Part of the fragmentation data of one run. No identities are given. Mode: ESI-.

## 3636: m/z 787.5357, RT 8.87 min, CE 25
Mass, Abund
241.217, 33
288.293, 100
466.294, 5
737.583, 40

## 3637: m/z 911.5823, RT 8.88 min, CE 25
Mass, Abund
100.932, 31
102.987, 14
115.920, 76
130.983, 24
158.976, 100
218.962, 10
577.504, 12

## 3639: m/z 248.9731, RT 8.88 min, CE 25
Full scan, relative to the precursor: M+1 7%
Mass, Abund
248.919, 1
248.973, 100
249.027, 1

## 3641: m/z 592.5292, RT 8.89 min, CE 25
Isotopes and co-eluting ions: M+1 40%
Mass, Abund
128.069, 86
440.250, 95
445.034, 99
533.901, 84
560.620, 100

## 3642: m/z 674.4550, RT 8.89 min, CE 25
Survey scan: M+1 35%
Mass, Abund
87.923, 23
103.919, 85
104.927, 8
105.934, 8
107.950, 10
123.945, 10
141.959, 10
151.941, 11
157.954, 10
159.933, 22
177.956, 14
185.949, 28
343.180, 15
383.177, 57
401.187, 16
582.443, 20
584.451, 9
614.433, 16
628.452, 72
629.456, 15
630.470, 11
674.455, 100

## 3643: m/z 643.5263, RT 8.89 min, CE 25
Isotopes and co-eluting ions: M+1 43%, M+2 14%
Mass, Abund
97.479, 15
112.984, 100

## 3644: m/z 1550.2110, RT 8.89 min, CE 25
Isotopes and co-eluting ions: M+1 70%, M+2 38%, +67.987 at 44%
Mass, Abund
81.955, 5
97.477, 6
241.217, 33
287.286, 6
288.293, 100
466.295, 6
737.583, 85
797.601, 4

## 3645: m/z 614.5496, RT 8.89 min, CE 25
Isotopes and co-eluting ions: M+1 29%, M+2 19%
Mass, Abund
84.007, 100
97.479, 75
108.253, 27
113.387, 30
115.788, 29
116.251, 29
169.257, 27
213.229, 28
277.394, 26

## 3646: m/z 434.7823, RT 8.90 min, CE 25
Mass, Abund
85.200, 19
97.479, 100
269.999, 21
277.437, 20

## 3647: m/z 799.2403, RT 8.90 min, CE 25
Mass, Abund
241.217, 37
242.221, 31
243.223, 9
288.293, 100
289.296, 92
290.299, 35
467.298, 4
738.586, 12
739.590, 68

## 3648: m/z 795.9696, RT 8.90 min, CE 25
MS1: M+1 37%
Mass, Abund
208.814, 4
241.217, 45
265.149, 4
286.280, 39
287.287, 100
466.295, 6
635.078, 4
735.569, 6
736.580, 37

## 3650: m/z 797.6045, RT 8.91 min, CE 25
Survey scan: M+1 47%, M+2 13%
Mass, Abund
241.217, 35
288.293, 100
466.295, 5
737.583, 37

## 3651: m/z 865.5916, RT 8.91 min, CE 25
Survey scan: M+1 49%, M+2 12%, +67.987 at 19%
Mass, Abund
112.984, 100

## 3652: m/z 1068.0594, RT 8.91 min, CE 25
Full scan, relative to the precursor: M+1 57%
Mass, Abund
98.971, 1
196.234, 1
394.904, 2
493.511, 3
527.095, 2
555.530, 12
1050.042, 2
1068.059, 100

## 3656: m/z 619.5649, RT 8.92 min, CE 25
Mass, Abund
87.007, 10
89.023, 100
93.899, 7
331.188, 8
357.666, 8

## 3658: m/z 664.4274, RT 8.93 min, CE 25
Mass, Abund
103.919, 55
141.912, 16
149.904, 26
175.921, 33
331.066, 16
373.152, 26
377.144, 44
393.199, 31
572.418, 25
604.408, 26
618.425, 33
619.427, 28
664.427, 100

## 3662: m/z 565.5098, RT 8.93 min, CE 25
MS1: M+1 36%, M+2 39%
Mass, Abund
79.706, 22
81.224, 20
97.477, 100
99.742, 22
542.370, 27

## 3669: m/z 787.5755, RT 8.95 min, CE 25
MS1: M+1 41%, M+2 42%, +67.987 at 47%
Mass, Abund
241.217, 32
288.293, 100
466.292, 9
737.584, 35

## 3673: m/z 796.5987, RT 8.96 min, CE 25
Mass, Abund
241.217, 30
287.286, 100
466.292, 5
736.577, 38

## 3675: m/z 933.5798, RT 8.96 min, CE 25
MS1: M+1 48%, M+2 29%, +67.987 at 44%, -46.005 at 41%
Mass, Abund
112.984, 100
180.972, 5

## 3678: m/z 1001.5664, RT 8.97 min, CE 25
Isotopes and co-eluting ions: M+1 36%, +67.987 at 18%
Mass, Abund
112.984, 100
180.973, 7
248.960, 5

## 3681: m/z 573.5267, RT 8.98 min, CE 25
Mass, Abund
99.131, 89
201.858, 92
209.220, 78
478.766, 100
548.252, 99

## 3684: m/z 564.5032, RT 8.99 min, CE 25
Mass, Abund
88.176, 22
97.478, 100
160.806, 22
226.663, 24
237.693, 22
420.456, 26

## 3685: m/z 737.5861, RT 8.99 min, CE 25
Mass, Abund
227.202, 10
228.205, 5
241.217, 36
288.293, 100
466.289, 4
677.530, 8
737.583, 18

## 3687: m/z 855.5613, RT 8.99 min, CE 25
Mass, Abund
102.956, 100
128.019, 4
281.248, 44
282.252, 27
286.683, 4
305.249, 66
306.253, 35
321.088, 4
795.574, 39

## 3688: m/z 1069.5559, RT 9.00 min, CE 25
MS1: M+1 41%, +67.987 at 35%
Mass, Abund
112.984, 100
180.973, 11
209.211, 4
248.960, 22
279.153, 4
301.008, 4
359.723, 4
453.895, 4
685.157, 5

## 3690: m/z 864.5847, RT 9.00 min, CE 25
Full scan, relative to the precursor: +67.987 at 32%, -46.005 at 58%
Mass, Abund
96.863, 7
112.984, 100
114.145, 9
118.929, 7
163.943, 7
654.316, 8
706.976, 7

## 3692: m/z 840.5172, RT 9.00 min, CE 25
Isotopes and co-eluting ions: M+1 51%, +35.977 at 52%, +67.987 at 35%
Mass, Abund
240.889, 13
283.243, 38
303.234, 31
327.234, 100
330.879, 11
462.297, 23
577.455, 18
577.544, 26
772.530, 43
786.852, 11

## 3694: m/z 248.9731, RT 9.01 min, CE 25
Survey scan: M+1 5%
Mass, Abund
112.984, 1
248.973, 100

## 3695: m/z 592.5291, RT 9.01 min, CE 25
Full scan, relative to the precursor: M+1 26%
Mass, Abund
78.694, 27
97.476, 100
101.014, 28
129.101, 26
129.696, 29
171.640, 32
222.986, 28
230.658, 29

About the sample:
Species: Homo sapiens
Acquired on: Thermo Q Exactive Orbitrap
Sample: blank or medium control
Genotype: control shRNA (shNC)
Method: negative ion mode
Strain: RCC4
Extract: methanol-chloroform lipid extraction
Medium: DMEM with 10% fetal bovine serum
Material: renal cancer cells
Dataset: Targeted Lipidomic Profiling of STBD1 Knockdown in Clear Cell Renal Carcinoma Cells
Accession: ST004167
